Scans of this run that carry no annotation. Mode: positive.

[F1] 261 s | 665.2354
[337.1045:65]
[338.1057:14]
[351.1201:100]
[352.1232:24]

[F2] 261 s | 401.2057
[117.9965:4]
[149.0554:7]
[165.0456:4]
[197.0107:5]
[255.0869:4]
[305.1995:5]
[345.1462:11]
[357.1730:6]
[380.2066:5]
[401.2059:100]

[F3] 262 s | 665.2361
[337.1032:65]
[338.1050:15]
[339.1114:4]
[351.1198:100]
[352.1234:27]
[663.4252:6]

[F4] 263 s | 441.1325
[141.0499:12]
[161.0612:9]
[185.0742:8]
[253.1552:7]
[278.0794:8]
[315.2669:7]
[351.1819:9]
[411.3531:9]
[426.2525:7]
[441.1315:100]

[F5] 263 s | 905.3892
[75.0339:5]
[169.0963:4]
[403.2262:5]
[496.3410:5]
[727.3234:5]
[786.3474:6]
[845.3763:7]
[846.3701:7]
[901.4376:5]
[905.3882:100]

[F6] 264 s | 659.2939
[337.1046:13]
[345.1802:100]
[346.1819:15]

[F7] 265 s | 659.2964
[131.0670:9]
[337.1039:29]
[338.1198:13]
[343.2239:8]
[345.1792:100]
[346.1761:12]
[347.1840:8]
[655.3683:8]
[656.6340:8]
[657.3741:7]

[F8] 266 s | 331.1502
[85.0610:2]
[137.1329:2]
[149.0570:20]
[149.1425:2]
[150.0622:2]
[241.8876:3]
[279.0202:2]
[290.0214:2]
[302.0978:2]
[331.1515:100]

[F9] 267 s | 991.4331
[417.6963:4]
[570.8067:4]
[571.2776:4]
[751.3459:4]
[871.3990:4]
[910.9420:4]
[931.4183:12]
[932.3907:4]
[984.3795:4]
[991.4279:100]

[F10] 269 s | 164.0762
[105.0292:100]
[106.0318:13]
[164.0756:21]

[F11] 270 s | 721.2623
[163.0729:7]
[365.1358:100]
[366.1400:26]
[379.1148:52]
[380.1190:11]

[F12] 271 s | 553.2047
[133.0828:2]
[149.0569:7]
[193.0867:2]
[333.0917:6]
[550.0689:2]
[550.3183:3]
[551.3235:11]
[551.5718:7]
[551.6484:3]
[553.2046:100]

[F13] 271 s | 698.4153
[133.0836:12]
[177.1080:7]
[276.1541:6]
[338.1086:6]
[695.1038:6]
[695.4449:7]
[695.9368:7]
[696.4166:21]
[696.7740:21]
[698.4111:100]

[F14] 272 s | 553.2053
[89.0551:2]
[149.0560:2]
[177.1102:2]
[333.0920:3]
[388.3061:1]
[431.1647:2]
[551.3210:14]
[551.5667:4]
[551.6567:6]
[553.2048:100]

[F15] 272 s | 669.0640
[89.0549:6]
[133.0809:6]
[144.0730:5]
[177.1111:7]
[221.1375:6]
[451.2200:6]
[666.7169:8]
[667.0676:18]
[667.4045:15]
[669.0594:100]

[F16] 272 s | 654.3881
[89.0550:6]
[133.0829:9]
[144.0762:5]
[291.2313:5]
[337.1023:20]
[651.4075:5]
[652.0470:9]
[652.3962:18]
[652.7223:10]
[654.3848:100]

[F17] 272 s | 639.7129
[89.0544:13]
[133.0832:12]
[177.1121:9]
[297.1666:19]
[365.1366:28]
[366.1385:15]
[637.3602:12]
[637.7184:22]
[638.0610:7]
[639.7089:100]

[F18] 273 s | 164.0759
[105.0294:100]
[106.0324:10]
[164.0761:33]

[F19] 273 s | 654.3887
[89.0549:8]
[133.0826:10]
[177.1091:9]
[188.1018:6]
[210.1143:6]
[365.1390:5]
[652.0456:11]
[652.3903:20]
[652.7286:16]
[654.3841:100]

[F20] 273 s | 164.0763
[105.0291:100]
[106.0325:12]
[164.0763:37]

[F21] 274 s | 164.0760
[105.0295:100]
[106.0323:11]
[164.0764:38]

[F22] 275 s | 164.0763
[105.0295:100]
[106.0322:9]
[164.0765:41]

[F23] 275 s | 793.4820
[133.0822:7]
[177.1096:5]
[221.1369:2]
[247.2050:3]
[291.2297:4]
[455.2248:4]
[790.4656:6]
[790.9919:12]
[791.4955:13]
[793.4739:100]

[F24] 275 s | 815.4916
[89.0555:4]
[133.0819:5]
[177.1095:5]
[221.1362:2]
[247.2026:3]
[291.2318:2]
[812.4767:5]
[813.0043:14]
[813.5067:16]
[815.4866:100]

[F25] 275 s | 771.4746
[89.0547:32]
[133.0824:100]
[177.1108:63]
[221.1350:31]
[243.1480:28]
[247.2040:23]
[291.2304:42]
[768.4520:48]
[768.9790:100]
[769.4833:100]

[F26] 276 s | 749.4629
[89.0551:36]
[133.0828:75]
[177.1099:76]
[199.1244:26]
[221.1368:46]
[243.1509:27]
[291.2304:28]
[746.4398:32]
[746.9644:100]
[747.4693:88]

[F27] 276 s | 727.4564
[89.0548:64]
[133.0824:97]
[177.1095:81]
[221.1363:49]
[247.2052:32]
[265.1627:31]
[291.2311:52]
[724.4249:40]
[724.9503:100]
[725.4578:79]

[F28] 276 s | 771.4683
[89.0548:3]
[133.0822:9]
[177.1100:7]
[199.1238:3]
[221.1369:3]
[291.2290:4]
[768.4479:5]
[768.9772:14]
[769.4850:15]
[771.4603:100]

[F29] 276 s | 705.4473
[365.1355:100]
[366.1389:20]

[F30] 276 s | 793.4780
[89.0542:4]
[133.0829:9]
[177.1105:5]
[221.1366:3]
[291.2301:7]
[455.2255:5]
[790.4615:5]
[790.9931:15]
[791.4975:18]
[793.4744:100]

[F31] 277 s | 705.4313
[177.1095:4]
[365.1354:100]
[366.1387:18]
[702.9423:8]
[703.4435:5]
[705.4218:60]

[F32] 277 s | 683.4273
[89.0556:50]
[133.0824:89]
[155.0966:32]
[177.1103:74]
[199.1236:35]
[221.1365:52]
[291.2301:48]
[680.4021:35]
[680.9271:100]
[681.4308:72]

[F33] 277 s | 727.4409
[89.0549:3]
[133.0826:7]
[177.1096:6]
[221.1368:3]
[243.1500:3]
[291.2312:3]
[724.4278:3]
[724.9551:11]
[725.4556:9]
[727.4343:100]

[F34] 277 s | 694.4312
[89.0551:74]
[133.0822:100]
[144.0739:45]
[166.0886:57]
[177.1099:61]
[188.1006:49]
[210.1149:46]
[232.1289:57]
[291.2303:54]
[691.3985:52]

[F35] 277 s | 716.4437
[89.0555:73]
[133.0829:100]
[144.0742:42]
[166.0880:51]
[177.1100:69]
[291.2287:42]
[333.2145:44]
[713.4113:58]
[713.9139:59]
[716.4413:73]

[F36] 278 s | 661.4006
[89.0553:3]
[133.0829:6]
[177.1101:7]
[199.1237:3]
[221.1366:4]
[291.2301:3]
[658.3887:3]
[658.9167:11]
[659.4180:7]
[661.3962:100]

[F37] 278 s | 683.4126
[89.0543:2]
[133.0824:5]
[177.1098:3]
[221.1367:3]
[265.1626:2]
[291.2314:3]
[680.4020:2]
[680.9285:8]
[681.4306:7]
[683.4091:100]

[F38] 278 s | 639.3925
[89.0552:56]
[133.0821:90]
[177.1098:85]
[199.1232:35]
[221.1369:44]
[243.1500:32]
[291.2323:41]
[636.3734:34]
[636.9022:100]
[637.4042:72]

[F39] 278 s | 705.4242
[89.0558:3]
[133.0810:5]
[177.1102:3]
[221.1362:2]
[291.2288:2]
[365.1366:7]
[702.4104:2]
[702.9421:8]
[703.4426:7]
[705.4213:100]

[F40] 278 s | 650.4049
[89.0548:86]
[133.0824:100]
[144.0738:56]
[166.0874:57]
[177.1101:66]
[232.1287:57]
[254.1422:61]
[291.2291:65]
[647.3686:60]
[650.4046:75]

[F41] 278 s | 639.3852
[89.0558:3]
[133.0826:4]
[177.1094:4]
[199.1236:2]
[221.1371:4]
[291.2316:2]
[636.3724:2]
[636.9030:8]
[637.4039:5]
[639.3828:100]

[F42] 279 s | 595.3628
[89.0553:3]
[133.0827:5]
[177.1100:4]
[199.1234:2]
[221.1377:3]
[291.2314:2]
[592.3481:3]
[592.8749:4]
[593.3818:2]
[595.3565:100]

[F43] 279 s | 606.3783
[89.0557:93]
[133.0829:100]
[166.0878:58]
[177.1121:45]
[188.1011:51]
[232.1291:51]
[254.1409:35]
[276.1526:36]
[291.2311:56]
[603.3441:48]

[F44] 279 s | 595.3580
[89.0552:3]
[133.0824:5]
[155.0959:2]
[177.1100:4]
[221.1374:3]
[291.2305:2]
[592.3473:3]
[592.8743:6]
[593.3810:5]
[595.3568:100]

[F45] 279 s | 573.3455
[89.0552:3]
[133.0829:4]
[177.1098:4]
[221.1364:3]
[247.2045:2]
[291.2317:2]
[570.3371:2]
[570.8658:2]
[571.3643:2]
[573.3429:100]

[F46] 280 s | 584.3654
[89.0555:84]
[133.0828:100]
[166.0886:39]
[177.1096:32]
[188.1017:49]
[210.1145:39]
[232.1306:39]
[291.2304:40]
[451.2328:29]
[581.3284:54]

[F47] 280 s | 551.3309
[89.0555:3]
[133.0822:5]
[155.0964:2]
[177.1108:4]
[221.1364:3]
[291.2323:2]
[548.3218:2]
[548.8458:3]
[549.3506:3]
[551.3297:100]

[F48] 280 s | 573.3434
[89.0546:4]
[133.0826:5]
[177.1074:4]
[221.1357:2]
[570.3399:3]
[570.6652:2]
[570.8621:4]
[571.3431:2]
[571.3589:3]
[573.3428:100]

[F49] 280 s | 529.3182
[85.0963:2]
[89.0550:4]
[121.0614:2]
[133.0819:5]
[155.0961:2]
[177.1108:3]
[247.2046:2]
[518.3245:2]
[526.3141:3]
[529.3168:100]

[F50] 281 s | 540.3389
[85.0962:49]
[89.0546:71]
[133.0827:100]
[177.1087:61]
[188.1023:61]
[247.2047:35]
[291.2321:39]
[537.3071:37]
[537.8066:41]
[538.3020:35]

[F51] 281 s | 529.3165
[85.0967:2]
[89.0547:3]
[133.0827:4]
[177.1098:4]
[526.3068:2]
[526.6473:3]
[526.8147:2]
[526.9780:2]
[527.3176:3]
[529.3170:100]

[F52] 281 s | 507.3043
[85.0967:2]
[89.0563:2]
[121.0592:2]
[133.0834:4]
[165.0890:2]
[177.1095:2]
[339.2891:3]
[504.2957:3]
[505.2979:2]
[507.3032:100]

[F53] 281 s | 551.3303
[89.0551:4]
[133.0839:4]
[155.0962:2]
[177.1089:4]
[221.1373:2]
[257.1671:3]
[548.3194:4]
[548.8273:2]
[549.3371:2]
[551.3283:100]

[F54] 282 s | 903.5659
[131.0673:1]
[469.2900:1]
[899.6095:2]
[900.6320:1]
[903.5649:100]

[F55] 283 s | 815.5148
[133.0817:1]
[232.1233:1]
[291.2246:1]
[729.4073:1]
[811.4970:1]
[811.5486:2]
[812.5438:2]
[813.4067:1]
[813.4711:1]
[815.5125:100]

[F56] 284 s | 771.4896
[133.0832:2]
[377.1177:1]
[471.3513:1]
[475.3188:1]
[516.8301:1]
[767.5326:1]
[768.4796:1]
[769.3616:5]
[769.4763:1]
[771.4871:100]

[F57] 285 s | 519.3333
[133.0822:7]
[517.3709:100]
[519.3323:86]

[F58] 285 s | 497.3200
[85.0977:2]
[89.0555:4]
[127.1455:2]
[133.0829:7]
[177.1112:2]
[188.1040:2]
[494.3076:2]
[494.8138:2]
[495.3836:2]
[497.3194:100]

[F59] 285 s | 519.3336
[89.0552:5]
[133.0838:4]
[177.1093:5]
[517.3704:87]
[519.3324:100]

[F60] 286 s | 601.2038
[133.0821:2]
[177.1118:2]
[221.1364:2]
[233.0760:4]
[283.2599:2]
[341.3073:3]
[381.0916:8]
[479.1643:3]
[598.3867:2]
[601.2037:100]

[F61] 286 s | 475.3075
[89.0549:6]
[133.0821:6]
[177.1112:4]
[473.3441:88]
[475.3056:100]

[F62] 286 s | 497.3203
[85.0949:2]
[89.0553:2]
[133.0818:5]
[177.1101:5]
[327.2032:2]
[395.2291:1]
[494.3112:2]
[494.8093:3]
[495.3092:1]
[497.3199:100]

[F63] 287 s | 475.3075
[89.0556:3]
[133.0819:6]
[177.1096:4]
[473.3449:67]
[475.3061:100]

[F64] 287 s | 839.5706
[835.6216:1]
[836.6199:1]
[837.5505:1]
[839.5712:100]

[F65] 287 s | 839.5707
[133.0822:1]
[835.6210:1]
[836.6238:1]
[837.5468:1]
[839.5704:100]

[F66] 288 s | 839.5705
[835.6132:1]
[836.6156:1]
[839.5701:100]

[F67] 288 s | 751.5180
[749.4958:1]
[751.5178:100]

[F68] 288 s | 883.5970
[879.6378:2]
[880.6326:1]
[883.5977:100]

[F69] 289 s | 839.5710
[835.6169:1]
[836.6199:1]
[837.5681:1]
[839.5706:100]

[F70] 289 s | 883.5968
[133.0838:1]
[879.6450:2]
[880.6287:1]
[880.6846:1]
[883.5970:100]

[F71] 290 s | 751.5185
[751.5187:100]

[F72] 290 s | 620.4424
[393.9700:2]
[455.9857:2]
[477.9932:2]
[540.0071:5]
[558.0178:2]
[617.4211:3]
[620.4420:100]

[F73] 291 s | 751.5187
[747.5640:1]
[751.5179:100]

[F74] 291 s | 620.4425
[477.9882:2]
[540.0053:4]
[617.4211:2]
[620.4425:100]

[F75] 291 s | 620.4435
[540.0065:3]
[620.4424:100]

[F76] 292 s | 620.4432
[321.2394:42]
[322.2432:8]
[540.0060:2]
[620.4424:100]

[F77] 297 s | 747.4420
[445.2323:100]
[446.2369:32]
[447.2358:4]

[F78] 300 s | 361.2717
[83.0050:2]
[121.0986:2]
[125.0965:2]
[145.0830:2]
[175.1365:2]
[241.9902:2]
[341.1797:2]
[359.2057:2]
[359.2616:6]
[361.2705:100]

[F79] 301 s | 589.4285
[146.0882:1]
[177.1086:1]
[252.1584:1]
[409.3491:6]
[410.3508:2]
[427.3547:1]
[529.3831:1]
[554.0228:1]
[587.4182:1]
[589.4282:100]

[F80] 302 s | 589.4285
[207.1384:1]
[345.2283:1]
[409.3442:4]
[410.3498:1]
[411.3595:1]
[413.3824:1]
[427.3587:1]
[587.3981:2]
[587.4384:1]
[589.4277:100]

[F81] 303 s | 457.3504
[189.1602:2]
[191.1766:1]
[207.1722:5]
[229.1575:2]
[233.1446:1]
[423.3297:1]
[437.3434:3]
[442.3370:1]
[455.3537:14]
[457.3492:100]

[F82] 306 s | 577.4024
[397.3460:20]
[398.3480:8]
[575.4147:100]

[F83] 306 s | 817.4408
[133.0829:17]
[416.7855:9]
[434.3265:9]
[452.2699:23]
[495.2644:10]
[814.5428:14]
[814.5817:9]
[815.4919:15]
[815.5551:13]
[817.4444:100]

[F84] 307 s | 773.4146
[191.0675:21]
[221.1428:14]
[451.2610:19]
[672.4207:14]
[682.3950:18]
[770.4111:14]
[770.4742:21]
[770.9327:21]
[771.4984:21]
[773.4188:100]

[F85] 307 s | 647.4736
[337.0699:8]
[337.1066:79]
[338.1120:22]
[339.1154:13]
[644.4216:10]
[644.4613:9]
[645.3945:25]
[645.4349:12]
[645.9138:9]
[647.4667:100]

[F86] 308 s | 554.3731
[215.1601:7]
[216.1902:9]
[428.3604:8]
[523.2626:8]
[544.3879:7]
[551.2608:24]
[551.3137:19]
[551.8317:8]
[552.2698:21]
[554.3683:100]

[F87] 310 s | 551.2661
[87.0348:3]
[305.1313:3]
[511.2983:3]
[523.2656:4]
[548.3573:3]
[548.4192:3]
[549.2503:4]
[549.3461:13]
[549.3790:10]
[551.2622:100]

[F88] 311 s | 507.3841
[83.0442:100]
[137.1240:9]
[215.1453:13]
[257.2127:8]
[407.3458:9]
[465.3378:13]
[504.3243:20]
[504.8239:22]
[505.3449:31]
[507.3915:12]

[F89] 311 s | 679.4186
[337.1064:55]
[338.0991:6]
[365.1365:60]
[381.3914:6]
[401.2656:7]
[619.3949:13]
[675.4350:6]
[677.2325:12]
[677.4825:100]
[679.4136:96]

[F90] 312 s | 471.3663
[79.0499:3]
[166.0845:3]
[215.0859:5]
[236.9652:4]
[315.0921:4]
[371.2055:4]
[389.1746:6]
[469.2824:5]
[469.3448:7]
[471.3632:100]

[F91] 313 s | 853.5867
[405.3019:6]
[457.3460:9]
[495.2547:7]
[843.3059:8]
[849.5640:7]
[849.6207:6]
[850.5683:6]
[850.8480:10]
[851.5941:9]
[853.5875:100]

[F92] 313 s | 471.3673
[311.1517:3]
[389.1735:4]
[427.7792:3]
[437.3417:7]
[438.3487:4]
[455.3280:6]
[468.3153:4]
[469.3276:6]
[469.3642:4]
[471.3638:100]

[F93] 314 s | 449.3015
[180.9873:13]
[189.1687:5]
[219.2152:4]
[239.1467:5]
[387.3314:6]
[413.3453:4]
[446.3654:9]
[447.2730:4]
[447.3306:6]
[449.3043:100]

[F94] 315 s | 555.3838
[131.0461:100]
[132.0477:19]
[407.3357:11]
[553.3634:26]
[553.8608:10]
[555.3823:7]

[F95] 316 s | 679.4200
[337.1029:17]
[365.1324:24]
[366.1404:6]
[619.3948:11]
[677.4817:92]
[679.4170:100]

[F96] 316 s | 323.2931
[87.0388:12]
[95.0806:12]
[95.0937:8]
[99.0746:6]
[113.0588:6]
[119.0776:6]
[120.0844:6]
[149.1278:18]
[305.2796:10]
[323.2946:100]

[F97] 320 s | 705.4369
[131.0445:38]
[211.1482:28]
[229.1570:36]
[365.1343:23]
[419.3303:100]
[420.3358:25]
[437.3425:75]
[438.3438:34]
[497.3560:25]
[585.4036:27]

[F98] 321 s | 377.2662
[149.0549:11]
[150.0659:8]
[165.0953:8]
[195.1384:6]
[198.1264:7]
[255.1798:6]
[262.0914:8]
[316.9142:6]
[366.2142:8]
[377.2641:100]

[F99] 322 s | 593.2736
[108.0845:4]
[137.1038:5]
[180.9843:4]
[460.2219:4]
[533.2689:6]
[565.2374:4]
[590.3227:5]
[590.4058:6]
[591.3134:5]
[593.2747:100]

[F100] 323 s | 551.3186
[131.0464:3]
[177.1674:2]
[449.2452:3]
[477.2458:5]
[478.2453:2]
[491.3193:2]
[495.2662:4]
[549.3049:11]
[549.3715:4]
[551.3193:100]

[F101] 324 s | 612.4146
[215.1445:4]
[411.3651:9]
[412.3643:7]
[429.3728:4]
[430.3843:5]
[609.3414:10]
[609.4266:6]
[609.8381:9]
[610.3521:8]
[612.4144:100]

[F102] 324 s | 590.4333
[108.0820:57]
[117.0867:100]
[137.1037:52]
[166.1254:26]
[175.1307:86]
[204.1484:29]
[233.1739:54]
[262.1949:30]
[587.3278:30]
[587.4205:31]

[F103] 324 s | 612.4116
[186.1224:3]
[273.1905:3]
[273.7002:3]
[609.3344:8]
[609.8417:4]
[609.9152:3]
[610.2853:4]
[610.3452:3]
[610.3990:3]
[612.4149:100]

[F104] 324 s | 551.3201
[165.1582:5]
[197.0914:6]
[223.0570:9]
[371.0978:5]
[479.3134:5]
[495.2543:5]
[549.2950:11]
[549.3342:6]
[549.3658:5]
[551.3165:100]

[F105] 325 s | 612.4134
[81.0260:2]
[117.0873:3]
[215.1451:3]
[273.1844:5]
[609.3499:4]
[609.4226:4]
[609.4628:3]
[609.8386:3]
[610.3387:3]
[612.4135:100]

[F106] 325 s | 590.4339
[108.0795:37]
[117.0865:66]
[137.1024:62]
[175.1300:100]
[204.1528:31]
[233.1732:35]
[262.1967:21]
[411.3644:20]
[587.3491:18]
[587.4061:72]

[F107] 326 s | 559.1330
[118.0925:4]
[206.1339:4]
[223.0621:5]
[225.0592:5]
[301.2133:4]
[357.0651:8]
[552.8785:5]
[557.3295:6]
[557.4126:6]
[559.1309:100]

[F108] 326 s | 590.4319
[108.0815:48]
[117.0867:100]
[137.1042:86]
[166.1260:32]
[175.1329:29]
[195.1477:39]
[204.1518:57]
[233.1734:48]
[587.4156:74]
[588.4199:53]

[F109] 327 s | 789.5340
[309.2768:2]
[311.2932:2]
[337.1103:3]
[785.5235:3]
[786.4946:2]
[787.4531:2]
[787.5057:2]
[787.5642:3]
[787.9417:4]
[789.5330:100]

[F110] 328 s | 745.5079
[205.0879:1]
[217.1367:1]
[309.2736:2]
[351.2933:1]
[365.1462:2]
[563.3475:1]
[613.3882:1]
[741.4027:1]
[743.4855:3]
[745.5097:100]

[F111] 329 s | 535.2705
[89.0559:2]
[363.1779:3]
[435.2556:3]
[447.2166:4]
[449.2295:3]
[493.3310:3]
[497.2810:2]
[507.2757:2]
[533.4001:3]
[535.2693:100]

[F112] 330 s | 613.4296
[227.0897:1]
[321.2790:1]
[609.8398:1]
[610.3191:1]
[610.3476:1]
[611.0230:1]
[611.3317:2]
[611.4066:12]
[611.9161:5]
[613.4279:100]

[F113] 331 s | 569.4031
[199.1207:4]
[237.0053:6]
[282.2888:5]
[365.1056:4]
[493.2827:4]
[548.3809:4]
[566.5926:5]
[567.3260:4]
[567.4146:5]
[569.4009:100]

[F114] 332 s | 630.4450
[81.0256:37]
[117.0873:52]
[157.1012:60]
[175.1314:47]
[186.1231:100]
[215.1434:52]
[244.1657:32]
[273.1906:29]
[291.2158:26]
[447.2915:23]

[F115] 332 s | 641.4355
[108.0823:4]
[117.0840:3]
[133.0818:2]
[175.1306:2]
[186.1210:3]
[273.1924:1]
[391.3006:5]
[447.2946:2]
[639.4258:2]
[641.4346:100]

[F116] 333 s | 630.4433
[99.0763:22]
[117.0880:52]
[157.1011:40]
[175.1301:41]
[186.1210:100]
[215.1430:74]
[244.1631:57]
[331.2089:24]
[447.2916:36]
[505.3347:28]

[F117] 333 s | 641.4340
[87.0397:2]
[117.0873:2]
[137.0035:2]
[175.1266:3]
[186.1425:2]
[363.2557:2]
[633.5521:2]
[638.9531:2]
[639.4422:2]
[641.4330:100]

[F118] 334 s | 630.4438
[81.0262:37]
[117.0879:40]
[157.1040:30]
[175.1321:43]
[185.1131:26]
[186.1231:88]
[215.1441:100]
[233.1755:40]
[244.1622:47]
[447.2878:27]

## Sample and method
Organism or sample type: Homo sapiens
Instrument: maXis
Material: feces
Clinical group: healthy
Title: DrugMetabolism
